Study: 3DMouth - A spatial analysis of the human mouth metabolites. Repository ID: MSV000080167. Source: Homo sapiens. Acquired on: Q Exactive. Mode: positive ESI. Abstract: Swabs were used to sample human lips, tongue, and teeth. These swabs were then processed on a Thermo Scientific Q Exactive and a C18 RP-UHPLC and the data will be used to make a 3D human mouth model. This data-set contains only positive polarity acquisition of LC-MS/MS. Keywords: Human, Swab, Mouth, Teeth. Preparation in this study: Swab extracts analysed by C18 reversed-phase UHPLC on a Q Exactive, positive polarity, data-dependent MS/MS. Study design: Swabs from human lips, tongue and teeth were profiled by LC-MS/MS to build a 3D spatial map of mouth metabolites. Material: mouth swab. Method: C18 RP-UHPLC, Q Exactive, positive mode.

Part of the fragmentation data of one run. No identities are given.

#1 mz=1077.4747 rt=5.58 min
masses: [111.044,149.071,155.070,156.074,173.081,193.097,217.107,219.076,231.113,241.097,259.107,303.133,365.170,433.206]
heights: [21.5,29.8,100.0,8.3,25.0,24.5,29.1,33.7,7.3,8.0,31.3,8.3,19.1,9.2]

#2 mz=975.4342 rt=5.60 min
masses: [103.077,111.045,123.081,149.073,155.070,173.081,217.107,219.080,270.317,271.144,558.227,649.308,671.302,975.440]
heights: [1.4,2.6,4.0,2.2,9.6,2.8,2.8,1.3,2.0,2.5,1.2,1.7,1.4,100.0]

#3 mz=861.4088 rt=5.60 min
masses: [103.076,111.045,149.071,155.070,173.081,193.097,217.107,219.076,259.107,270.315,271.318,365.172,433.207,861.408]
heights: [1.5,3.2,3.4,12.6,3.7,2.0,4.0,3.2,2.1,39.6,6.0,1.7,1.6,100.0]

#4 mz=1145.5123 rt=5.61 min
masses: [83.050,111.044,127.075,129.055,155.070,156.074,173.081,217.107,219.076,220.079,261.133,389.180,433.206,649.306]
heights: [7.5,16.4,4.8,4.8,100.0,7.7,26.1,30.0,35.3,4.1,6.0,5.8,11.0,4.9]

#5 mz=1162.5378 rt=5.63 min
masses: [83.050,111.044,127.075,129.055,155.070,156.074,173.081,217.107,219.076,261.133,281.113,389.180,433.206,649.306]
heights: [6.4,17.4,4.1,4.3,100.0,7.4,26.7,31.1,36.3,6.8,4.5,5.5,12.8,5.5]

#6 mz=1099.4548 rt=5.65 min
masses: [111.046,113.061,155.070,173.083,217.107,219.076,261.137,389.188,433.158,433.209,878.735,951.403,952.413,1099.457]
heights: [5.2,2.3,32.3,10.5,9.6,9.8,3.0,3.4,1.1,2.0,1.1,1.3,1.0,100.0]

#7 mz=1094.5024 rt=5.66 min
masses: [111.044,149.071,155.070,173.081,175.087,193.097,213.102,217.107,219.076,231.113,259.108,323.113,365.170,433.207]
heights: [22.7,31.3,100.0,28.9,9.1,24.4,8.0,32.3,35.6,8.0,35.2,8.6,18.2,12.7]

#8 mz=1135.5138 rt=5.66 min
masses: [103.076,155.072,173.082,217.109,219.080,270.315,271.320,399.169,473.204,543.247,558.226,615.269,689.309,1135.513]
heights: [3.7,5.6,1.0,0.9,0.7,12.2,3.6,1.0,1.7,0.7,0.7,1.0,0.8,100.0]

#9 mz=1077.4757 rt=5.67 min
masses: [111.044,149.071,155.070,156.073,173.081,175.087,193.097,213.102,217.107,219.076,259.107,323.113,365.170,433.206]
heights: [23.2,32.8,100.0,8.2,27.4,8.2,24.7,8.8,33.4,34.4,36.0,8.2,18.2,10.5]

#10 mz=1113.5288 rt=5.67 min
masses: [83.050,111.044,115.076,129.055,155.070,156.074,161.081,173.081,187.096,217.107,261.133,403.196,433.206,649.305]
heights: [8.0,20.4,5.5,9.0,100.0,7.5,5.6,19.6,24.2,25.4,6.5,7.7,13.9,8.3]

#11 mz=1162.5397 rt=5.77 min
masses: [83.050,111.044,155.070,156.073,173.081,217.107,219.076,220.079,261.133,281.113,325.139,389.180,433.206,649.306]
heights: [6.7,18.2,100.0,7.6,26.5,33.3,39.5,4.6,7.4,5.5,4.9,4.8,13.1,6.2]

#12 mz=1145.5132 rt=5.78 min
masses: [83.050,111.044,129.055,155.070,156.073,173.081,217.107,219.076,261.133,281.113,325.139,389.180,433.206,649.306]
heights: [6.9,18.5,4.2,100.0,7.6,26.7,30.5,37.4,6.2,4.2,5.8,5.1,10.9,4.3]

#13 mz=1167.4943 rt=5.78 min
masses: [111.046,155.070,156.074,173.083,217.107,219.076,475.210,543.250,592.745,594.244,975.464,1123.530,1124.530,1167.493]
heights: [1.5,6.4,1.9,1.7,2.2,1.8,0.6,1.1,0.6,1.6,0.5,1.6,1.4,100.0]

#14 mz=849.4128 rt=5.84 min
masses: [83.050,101.060,111.044,127.075,129.055,149.071,155.070,156.074,173.081,217.107,259.107,389.180,433.207,849.411]
heights: [8.5,4.5,23.7,4.1,9.6,3.8,100.0,8.5,41.5,27.3,4.3,9.0,6.7,4.2]

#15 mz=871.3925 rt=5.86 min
masses: [83.050,103.076,111.044,149.073,155.070,156.074,173.081,193.097,217.107,219.080,259.107,365.178,433.206,871.392]
heights: [8.4,25.3,25.2,17.4,100.0,9.6,35.8,13.9,37.8,9.3,11.8,8.1,14.6,72.9]

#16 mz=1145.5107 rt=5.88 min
masses: [83.050,111.044,127.076,129.055,155.070,156.074,173.081,217.107,219.076,261.133,325.139,389.180,433.207,649.307]
heights: [6.6,17.6,4.5,4.8,100.0,10.0,25.7,29.2,30.8,6.2,4.3,5.6,12.3,5.3]

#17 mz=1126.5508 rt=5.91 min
masses: [83.050,111.044,127.075,129.055,155.070,156.074,173.081,199.096,217.107,218.110,261.133,389.181,433.207,1081.505]
heights: [6.9,15.1,4.6,4.7,100.0,9.6,23.1,3.3,21.4,2.4,3.4,3.9,4.7,2.5]

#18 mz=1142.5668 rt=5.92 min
masses: [83.050,111.044,127.075,129.055,155.070,156.074,173.081,199.096,217.107,218.110,261.133,389.180,433.207,649.307]
heights: [6.6,16.1,4.0,4.5,100.0,7.9,24.7,3.1,22.0,2.1,4.1,4.8,5.3,2.2]

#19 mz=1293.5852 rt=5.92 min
masses: [83.050,111.044,149.071,155.070,173.081,193.097,217.107,219.076,231.113,241.097,259.108,303.134,365.170,433.207]
heights: [7.3,21.6,25.9,100.0,25.1,22.0,30.3,29.1,7.8,7.9,32.9,7.7,16.1,8.1]

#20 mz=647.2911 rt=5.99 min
masses: [83.050,103.076,111.044,127.075,129.055,149.071,155.070,156.074,173.081,217.107,218.110,389.180,433.206,605.281]
heights: [6.9,13.1,15.9,4.6,5.6,3.3,100.0,11.6,24.8,31.1,4.1,4.3,3.4,3.6]

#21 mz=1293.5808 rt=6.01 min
masses: [111.044,149.071,155.070,156.076,173.081,193.097,213.102,217.107,219.076,231.113,259.108,323.114,365.171,433.206]
heights: [21.6,26.3,100.0,7.6,27.8,22.6,7.5,33.1,30.8,7.5,35.3,8.4,17.6,9.9]

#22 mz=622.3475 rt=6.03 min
masses: [89.060,103.076,111.044,147.047,147.101,155.070,169.034,173.081,183.050,195.050,217.107,221.066,225.043,237.079]
heights: [7.0,100.0,9.5,8.1,27.2,33.0,5.7,13.4,6.5,22.6,13.9,7.4,7.8,9.4]

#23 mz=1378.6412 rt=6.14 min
masses: [83.050,111.044,129.055,155.070,156.074,173.081,217.107,219.076,261.133,281.113,325.139,389.180,433.207,649.306]
heights: [6.3,16.5,4.9,100.0,6.9,24.8,28.0,34.7,6.5,4.3,5.1,5.1,11.5,5.0]

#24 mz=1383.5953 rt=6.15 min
masses: [111.045,155.070,156.075,163.977,173.082,183.933,213.166,217.109,218.111,219.079,220.080,701.288,1291.428,1383.597]
heights: [5.7,27.8,7.4,1.5,8.6,1.6,1.5,7.2,2.1,7.5,2.8,3.3,2.3,100.0]

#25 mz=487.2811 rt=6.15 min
masses: [103.076,123.081,124.084,155.070,175.050,193.061,194.064,297.123,298.126,315.134,316.137,411.228,412.231,447.346]
heights: [10.0,100.0,8.7,2.5,12.1,59.7,6.2,14.7,2.9,26.6,5.9,32.3,10.8,2.4]

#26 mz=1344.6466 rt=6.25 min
masses: [83.050,111.044,127.075,129.055,155.070,156.074,173.081,174.084,199.097,217.107,218.110,261.133,389.180,433.207]
heights: [7.7,15.2,4.5,4.6,100.0,9.0,21.5,2.0,3.2,19.9,2.2,2.2,3.8,4.3]

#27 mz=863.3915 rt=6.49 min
masses: [83.050,103.076,111.044,127.075,129.055,149.071,155.070,156.074,173.081,217.107,218.110,219.076,389.180,433.207]
heights: [7.4,6.0,17.5,4.9,5.4,4.5,100.0,11.5,22.4,22.2,3.1,3.9,4.8,6.7]

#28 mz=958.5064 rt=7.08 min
masses: [89.060,103.076,111.044,147.047,147.102,155.070,173.081,217.107,283.030,285.009,297.046,298.046,299.043,301.041]
heights: [9.5,100.0,6.9,6.2,20.8,25.9,7.2,6.1,21.3,23.2,95.5,26.3,7.0,7.3]

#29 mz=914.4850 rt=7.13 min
masses: [89.060,103.076,111.044,147.047,147.102,155.070,173.081,217.107,268.978,283.030,285.010,297.046,298.046,299.043]
heights: [8.5,92.8,7.6,6.4,18.3,30.7,8.5,8.0,5.2,20.4,22.3,100.0,27.0,7.5]

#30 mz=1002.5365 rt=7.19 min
masses: [89.060,103.076,147.047,147.102,155.070,217.107,268.978,283.030,285.009,297.046,298.046,299.043,301.041,303.019]
heights: [10.0,100.0,7.5,23.0,22.6,6.5,7.2,23.4,26.8,95.2,26.6,7.0,7.7,6.8]

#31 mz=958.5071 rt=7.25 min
masses: [89.060,103.076,111.044,147.047,147.102,155.070,173.081,217.107,283.030,285.009,297.046,298.047,299.043,301.041]
heights: [9.8,100.0,7.8,7.3,20.4,33.9,7.6,8.5,21.8,23.7,99.7,24.9,8.4,7.4]

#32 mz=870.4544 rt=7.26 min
masses: [89.060,103.076,133.086,147.102,155.070,173.081,217.107,268.978,283.030,284.031,285.010,297.046,298.046,299.043]
heights: [11.4,85.7,6.4,15.8,20.0,5.6,5.4,5.3,22.1,5.9,20.5,100.0,27.8,6.9]

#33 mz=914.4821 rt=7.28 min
masses: [89.060,103.076,133.086,147.047,147.102,155.070,268.978,283.030,284.030,285.009,297.046,298.046,299.043,301.041]
heights: [10.4,97.2,5.3,5.7,20.3,16.4,6.1,22.9,5.4,22.2,100.0,27.2,8.1,7.0]

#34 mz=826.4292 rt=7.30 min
masses: [89.060,95.016,103.076,111.044,133.086,147.047,147.102,155.070,173.081,283.030,285.009,297.046,298.046,299.042]
heights: [15.3,6.6,98.6,7.2,7.9,6.4,18.7,24.9,7.5,17.7,16.6,100.0,28.8,9.0]

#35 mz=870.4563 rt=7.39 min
masses: [89.060,103.076,111.044,147.047,147.101,155.070,173.081,208.102,217.107,283.030,285.009,297.046,298.046,299.042]
heights: [10.6,100.0,15.0,7.0,21.4,66.7,18.7,6.8,18.7,17.3,17.7,92.6,24.2,8.0]

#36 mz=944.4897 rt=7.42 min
masses: [89.060,103.076,111.044,133.086,147.101,155.070,156.074,173.081,217.107,281.050,299.061,300.062,301.059,433.207]
heights: [13.2,41.1,10.9,6.7,10.6,47.5,5.9,12.7,12.4,5.9,100.0,26.8,6.8,5.5]

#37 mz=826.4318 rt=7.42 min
masses: [89.060,103.076,133.086,147.047,147.102,155.070,173.081,217.107,283.030,285.009,297.046,298.046,299.043,301.041]
heights: [12.6,100.0,6.2,6.5,21.1,18.8,5.9,6.1,17.6,14.4,95.6,26.2,8.5,5.7]

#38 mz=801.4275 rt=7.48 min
masses: [87.045,91.058,95.016,103.076,104.079,111.044,133.086,147.049,147.102,155.070,173.081,217.107,281.247,801.427]
heights: [2.0,1.7,2.1,28.9,1.6,2.1,3.0,2.7,5.9,6.8,2.1,2.1,3.7,100.0]

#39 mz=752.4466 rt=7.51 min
masses: [87.045,89.060,103.076,104.079,115.076,133.086,147.047,147.102,191.073,207.087,221.084,239.095,240.096,752.447]
heights: [4.9,12.2,100.0,5.1,5.0,6.1,11.0,27.5,4.7,4.9,6.8,34.3,7.6,6.8]

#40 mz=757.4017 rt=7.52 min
masses: [89.060,95.016,103.076,104.079,111.044,133.086,147.047,147.101,155.070,173.081,208.101,217.107,281.247,757.401]
heights: [4.9,2.3,28.6,1.6,2.9,3.4,2.7,5.6,13.1,3.4,1.7,3.6,2.0,100.0]

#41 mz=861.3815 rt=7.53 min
masses: [89.060,95.016,103.076,104.079,111.044,133.086,147.047,147.102,155.070,255.232,301.060,302.060,303.055,861.394]
heights: [11.9,6.5,75.0,4.5,4.7,6.9,6.1,14.4,15.0,12.1,4.5,4.2,5.7,100.0]

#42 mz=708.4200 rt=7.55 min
masses: [89.060,103.076,104.079,115.076,133.086,147.047,147.101,191.073,207.087,221.084,239.095,240.095,251.113,708.420]
heights: [9.6,100.0,5.0,4.6,5.4,11.4,25.0,4.7,5.5,5.8,28.5,6.2,4.8,8.1]

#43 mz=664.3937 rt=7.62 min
masses: [89.060,103.076,104.079,115.076,147.047,147.102,181.071,191.073,207.087,221.084,239.095,240.095,251.113,664.394]
heights: [8.0,100.0,5.4,4.3,12.3,23.1,4.6,4.7,6.1,5.4,28.3,5.8,5.5,7.2]

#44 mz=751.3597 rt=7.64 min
masses: [87.045,89.060,103.076,133.086,147.047,147.102,193.097,239.095,281.050,283.029,299.061,300.062,301.059,315.180]
heights: [4.3,18.4,68.5,11.5,4.9,17.6,6.2,15.9,6.5,6.5,100.0,27.2,8.8,4.6]

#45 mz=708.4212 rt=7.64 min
masses: [89.060,103.076,104.079,133.086,147.047,147.101,221.084,239.095,240.095,251.113,299.061,300.062,301.059,708.421]
heights: [12.3,100.0,5.4,6.8,10.4,24.6,5.1,23.9,5.6,4.7,15.7,11.5,8.3,6.3]

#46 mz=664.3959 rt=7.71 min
masses: [89.060,103.076,104.079,133.086,147.047,147.101,155.070,207.087,239.095,240.099,299.061,300.062,301.059,664.394]
heights: [12.4,100.0,5.4,7.2,12.2,24.3,8.1,5.2,24.0,5.9,22.6,21.1,15.5,6.9]

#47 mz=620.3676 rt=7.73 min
masses: [89.060,103.076,104.079,115.076,147.047,147.102,181.071,191.073,207.087,221.084,239.095,240.095,251.113,620.367]
heights: [7.1,100.0,5.3,4.1,10.4,26.1,6.3,4.6,9.3,4.8,22.5,5.3,9.0,6.7]

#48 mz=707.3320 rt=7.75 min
masses: [89.060,91.058,95.016,103.076,133.086,147.047,147.102,155.070,239.095,281.051,283.029,299.061,300.062,301.060]
heights: [22.3,5.5,5.8,92.5,12.2,7.2,20.3,8.1,22.2,6.5,6.6,100.0,27.9,9.0]

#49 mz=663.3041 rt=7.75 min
masses: [89.060,91.058,95.016,103.076,133.086,147.047,147.101,221.084,239.095,281.050,283.030,299.061,300.062,301.059]
heights: [13.8,4.0,3.4,61.2,8.1,5.9,13.9,4.2,21.7,6.2,6.4,100.0,30.1,10.9]

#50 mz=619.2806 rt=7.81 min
masses: [89.060,91.058,95.016,103.076,133.086,147.047,147.101,239.095,281.050,283.029,299.061,300.062,301.059,309.279]
heights: [14.7,5.7,4.6,62.5,7.9,6.3,12.5,21.1,6.7,7.2,100.0,29.5,10.0,5.6]

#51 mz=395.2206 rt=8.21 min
masses: [116.973,158.995,173.011,174.990,177.008,189.006,191.004,203.021,313.168,331.178,333.173,349.188,351.184,367.199]
heights: [32.4,31.8,55.6,75.8,45.6,81.8,22.5,24.8,24.9,100.0,30.2,78.5,28.2,28.1]

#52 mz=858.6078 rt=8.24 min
masses: [87.045,89.060,103.076,104.079,133.086,147.102,149.071,155.070,177.112,193.097,413.324,429.269,457.342,458.346]
heights: [5.0,38.2,100.0,6.2,31.7,31.7,5.7,5.4,9.1,5.2,4.3,10.9,45.9,15.7]

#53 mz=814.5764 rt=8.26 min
masses: [89.060,103.076,104.079,133.086,147.102,149.071,155.070,177.112,193.097,309.279,385.243,413.314,457.342,458.346]
heights: [46.0,100.0,4.9,37.7,33.4,6.3,5.1,10.7,7.0,5.9,22.8,6.1,50.3,17.1]

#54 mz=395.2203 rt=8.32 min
masses: [116.972,158.995,173.011,174.990,177.008,189.006,203.021,313.167,331.178,332.181,333.173,349.188,351.183,367.199]
heights: [32.3,27.3,52.9,76.4,44.4,81.6,24.5,26.0,100.0,27.9,32.0,90.5,26.3,34.5]

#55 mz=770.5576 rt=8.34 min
masses: [89.060,103.076,104.079,133.086,147.102,149.073,177.112,193.097,309.279,341.217,342.220,413.315,457.342,458.346]
heights: [36.7,100.0,5.5,30.1,34.4,6.1,10.4,6.0,7.0,26.9,4.5,5.8,38.9,12.6]

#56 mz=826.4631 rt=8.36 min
masses: [87.045,89.060,91.058,103.076,104.079,133.086,147.047,147.102,225.043,226.043,227.022,237.079,309.278,826.464]
heights: [4.7,10.8,5.1,100.0,4.8,6.3,9.4,26.5,27.3,5.1,4.4,4.6,4.5,5.2]

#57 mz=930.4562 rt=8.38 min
masses: [89.060,91.058,103.076,133.086,147.102,268.978,285.009,286.009,303.020,355.070,356.070,357.068,373.080,374.080]
heights: [17.2,48.3,79.5,9.9,21.0,9.9,49.9,11.4,9.2,100.0,34.1,11.5,14.6,5.4]

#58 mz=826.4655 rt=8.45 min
masses: [89.060,91.058,103.076,104.079,117.091,133.086,147.047,147.102,225.043,226.043,227.022,237.079,309.279,826.465]
heights: [13.1,8.6,100.0,5.2,4.5,7.2,10.0,24.7,30.5,5.5,5.4,5.6,9.9,4.2]

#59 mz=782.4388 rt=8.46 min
masses: [89.060,91.058,103.076,104.079,115.076,133.086,147.047,147.102,191.073,225.043,226.043,227.022,237.079,782.438]
heights: [9.3,4.8,100.0,5.0,4.2,4.5,11.2,24.1,4.2,31.0,5.7,4.3,6.7,5.2]

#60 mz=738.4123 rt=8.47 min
masses: [89.060,91.058,103.076,104.079,115.076,133.086,147.047,147.101,191.073,225.043,226.043,227.022,237.079,738.411]
heights: [8.1,5.1,100.0,5.1,3.9,4.3,10.6,21.7,4.2,26.6,5.1,3.9,8.5,4.9]

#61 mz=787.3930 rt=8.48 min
masses: [87.045,89.060,91.058,95.016,103.076,104.079,133.086,147.047,147.101,155.070,184.073,225.042,309.278,787.393]
heights: [2.0,5.5,1.8,2.8,47.7,3.0,3.2,3.7,10.1,3.1,2.3,2.1,2.4,100.0]

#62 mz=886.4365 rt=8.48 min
masses: [89.060,91.058,103.076,133.086,147.101,268.978,285.009,286.010,309.279,310.282,355.070,356.070,357.068,373.080]
heights: [19.4,41.0,100.0,11.5,28.5,7.6,45.2,9.7,68.4,13.5,90.9,31.7,9.4,12.1]

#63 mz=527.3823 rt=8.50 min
masses: [89.060,91.057,95.016,103.076,133.085,147.047,147.102,191.073,383.302,384.306,427.293,428.296,429.300,527.382]
heights: [5.6,2.0,4.3,24.0,2.2,5.4,4.3,2.0,19.4,6.3,94.6,29.2,2.8,100.0]

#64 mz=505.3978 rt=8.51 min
masses: [83.086,103.076,123.092,149.071,150.074,151.087,167.082,387.254,387.300,388.304,405.311,406.314,407.324,460.390]
heights: [7.9,11.1,4.0,47.7,5.0,15.5,6.1,3.3,75.7,25.8,100.0,36.2,3.0,6.8]

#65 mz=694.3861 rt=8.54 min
masses: [89.060,91.058,103.076,104.079,147.047,147.101,191.073,207.087,225.043,226.043,227.022,237.079,255.089,694.386]
heights: [5.9,4.6,100.0,5.1,9.7,23.5,3.8,3.9,25.7,5.0,4.3,10.7,4.0,3.9]

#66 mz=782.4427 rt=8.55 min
masses: [89.060,91.058,95.016,103.076,104.079,133.086,147.047,147.102,225.043,226.043,285.009,309.278,355.070,356.070]
heights: [12.4,14.1,5.3,100.0,6.1,7.1,9.4,24.7,29.1,5.0,5.7,12.5,6.7,6.3]

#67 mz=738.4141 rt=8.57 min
masses: [89.060,91.058,103.076,104.079,133.086,147.047,147.101,191.073,225.043,226.043,227.022,237.079,255.090,738.412]
heights: [7.7,6.1,100.0,5.2,4.2,11.1,24.6,5.3,22.9,4.5,3.7,7.8,3.7,5.6]

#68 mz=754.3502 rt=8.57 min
masses: [89.060,91.058,103.076,133.086,147.101,268.978,285.009,286.010,303.020,309.278,355.070,356.070,357.068,373.080]
heights: [10.0,49.1,50.9,6.4,14.3,9.6,51.1,12.2,8.3,9.1,100.0,36.1,12.2,15.5]

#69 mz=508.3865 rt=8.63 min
masses: [83.087,89.060,91.059,95.017,103.076,145.069,147.049,147.102,155.072,225.047,359.033,435.297,436.301,508.387]
heights: [0.7,4.3,1.9,1.9,18.7,1.2,1.4,2.7,0.7,2.1,0.7,18.1,7.1,100.0]

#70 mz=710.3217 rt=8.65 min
masses: [89.060,91.058,103.076,147.101,268.978,285.009,286.010,303.020,309.278,310.282,355.070,356.070,357.068,373.080]
heights: [8.8,37.6,54.4,14.4,7.2,39.2,9.6,6.7,100.0,20.6,75.3,28.6,8.9,11.7]

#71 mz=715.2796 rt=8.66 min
masses: [89.060,91.058,95.016,103.076,104.079,133.086,145.068,147.047,147.102,225.042,309.279,359.072,433.242,715.284]
heights: [7.0,3.8,4.4,45.2,2.2,3.0,2.3,5.4,8.4,2.3,2.4,2.2,2.2,100.0]

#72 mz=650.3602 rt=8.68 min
masses: [89.060,91.058,103.076,104.079,147.047,147.101,181.071,207.087,225.043,237.079,255.089,281.105,281.247,309.278]
heights: [5.9,6.7,100.0,5.0,4.7,25.0,4.2,6.8,18.9,12.5,5.2,4.6,4.9,8.4]

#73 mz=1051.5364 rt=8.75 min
masses: [87.045,89.060,95.016,103.076,104.080,117.092,133.086,147.049,147.102,155.070,173.082,217.109,225.045,1051.533]
heights: [4.5,13.5,7.1,100.0,5.7,2.3,6.9,5.8,25.6,8.4,2.3,1.9,3.2,77.6]

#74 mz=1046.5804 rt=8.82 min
masses: [89.060,95.017,103.076,104.079,133.086,147.047,147.102,155.072,167.058,207.087,225.043,237.079,299.061,300.062]
heights: [6.4,3.7,100.0,5.0,3.5,3.9,20.5,3.1,3.1,3.0,4.4,3.7,12.0,3.6]

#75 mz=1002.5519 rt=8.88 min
masses: [87.045,89.060,91.059,95.016,103.076,104.080,133.086,147.047,147.101,167.055,181.071,225.042,237.079,299.061]
heights: [3.3,7.4,3.3,4.6,100.0,4.5,4.4,5.9,20.3,3.2,3.7,4.3,3.4,11.9]

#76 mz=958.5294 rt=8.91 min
masses: [89.060,95.016,103.076,104.079,133.086,147.047,147.101,167.055,181.071,207.090,225.042,237.079,270.315,299.061]
heights: [5.3,3.2,100.0,5.9,3.4,5.1,22.5,3.4,4.6,3.0,4.2,4.4,4.5,10.5]

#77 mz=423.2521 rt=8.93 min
masses: [116.972,158.995,173.011,174.990,177.008,189.006,203.021,341.198,359.209,360.212,361.204,377.219,379.215,395.229]
heights: [23.9,24.3,44.2,62.9,39.3,73.2,26.2,31.2,100.0,24.0,34.1,70.6,21.8,22.8]

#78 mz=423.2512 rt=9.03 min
masses: [103.076,116.972,158.995,173.011,174.990,177.008,185.010,189.006,203.021,341.198,359.209,361.205,377.220,395.230]
heights: [31.8,25.1,32.2,47.3,67.7,47.2,24.5,87.2,29.7,32.2,100.0,34.5,73.6,27.5]

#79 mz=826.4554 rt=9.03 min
masses: [89.060,91.058,95.016,103.076,104.079,133.086,147.047,147.101,181.074,225.043,237.079,299.062,309.279,310.282]
heights: [9.2,3.2,4.3,100.0,4.8,4.2,5.1,21.8,2.7,4.3,3.1,4.3,12.0,5.3]

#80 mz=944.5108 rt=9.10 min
masses: [87.045,89.060,103.076,104.079,115.076,117.091,133.086,147.047,147.101,149.045,167.055,225.043,299.061,300.062]
heights: [4.9,12.1,100.0,4.7,4.5,4.6,6.6,8.6,25.5,5.3,17.3,5.7,20.3,4.9]

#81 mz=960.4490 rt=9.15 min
masses: [89.060,91.058,103.076,133.086,147.101,167.055,225.043,342.996,359.028,360.029,361.025,429.089,430.089,431.087]
heights: [15.6,32.3,100.0,9.0,22.7,18.5,7.1,8.4,85.5,24.1,8.9,40.6,15.1,5.9]

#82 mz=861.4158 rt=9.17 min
masses: [87.044,89.060,91.058,95.016,103.076,104.079,133.086,147.047,147.101,167.055,225.043,299.062,579.336,861.414]
heights: [2.6,7.0,2.4,3.2,58.3,3.9,3.9,4.7,12.1,2.1,2.6,1.9,2.9,100.0]

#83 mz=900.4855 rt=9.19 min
masses: [87.045,89.060,95.016,103.076,104.079,133.086,147.047,147.101,149.045,167.055,171.138,225.043,299.061,300.062]
heights: [4.0,9.7,4.4,100.0,5.0,6.2,8.7,24.0,4.0,14.8,4.6,5.0,16.6,5.0]

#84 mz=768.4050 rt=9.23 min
masses: [89.060,103.076,104.079,147.047,147.101,149.045,167.055,191.073,207.087,225.043,237.079,299.061,300.062,311.097]
heights: [5.1,100.0,4.7,8.5,24.9,3.6,13.2,4.0,3.7,5.0,6.6,13.5,3.6,3.8]

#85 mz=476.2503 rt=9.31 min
masses: [90.978,103.077,111.045,126.157,127.076,155.070,156.074,173.081,200.237,201.243,217.111,389.188,433.207,434.209]
heights: [4.5,5.2,5.2,3.1,3.2,100.0,9.2,25.3,49.9,4.8,16.1,14.2,88.2,28.0]

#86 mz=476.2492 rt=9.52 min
masses: [83.050,111.046,121.103,155.072,156.075,173.081,200.220,200.240,201.240,217.111,261.139,389.180,433.207,434.210]
heights: [3.8,15.0,3.2,100.0,6.5,23.3,6.5,76.2,19.0,18.4,3.7,17.2,94.6,27.9]

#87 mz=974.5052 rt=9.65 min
masses: [87.045,89.060,91.058,95.016,103.076,104.080,133.086,147.047,147.102,167.055,191.074,225.043,239.095,299.061]
heights: [4.4,10.3,5.5,4.6,100.0,4.9,5.5,9.4,25.5,8.1,4.1,4.4,17.6,10.2]

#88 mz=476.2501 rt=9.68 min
masses: [85.077,98.985,103.077,111.046,155.070,156.076,173.081,200.240,201.241,217.107,389.191,433.152,433.206,434.211]
heights: [4.1,63.4,2.6,10.9,100.0,10.9,19.9,89.7,15.4,23.9,9.9,5.9,98.3,26.5]

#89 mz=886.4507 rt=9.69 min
masses: [87.045,89.060,91.058,95.016,103.076,104.079,133.086,147.047,147.101,167.055,225.043,237.079,239.095,299.061]
heights: [4.1,7.7,6.0,4.2,100.0,4.8,4.3,10.4,21.1,6.6,4.7,4.4,12.3,9.6]

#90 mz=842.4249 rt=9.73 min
masses: [89.060,91.058,95.016,103.076,104.079,133.086,147.047,147.101,167.055,191.073,225.043,237.083,239.095,299.062]
heights: [6.3,4.8,3.8,100.0,5.7,3.7,8.4,24.1,6.9,4.0,4.3,5.2,12.0,9.8]

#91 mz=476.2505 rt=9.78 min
masses: [83.050,85.077,98.985,111.046,130.160,155.070,156.076,173.081,200.237,201.241,217.107,389.187,433.207,434.218]
heights: [3.3,3.8,18.8,15.4,3.5,100.0,9.0,18.7,93.4,23.8,19.5,8.7,92.8,15.4]
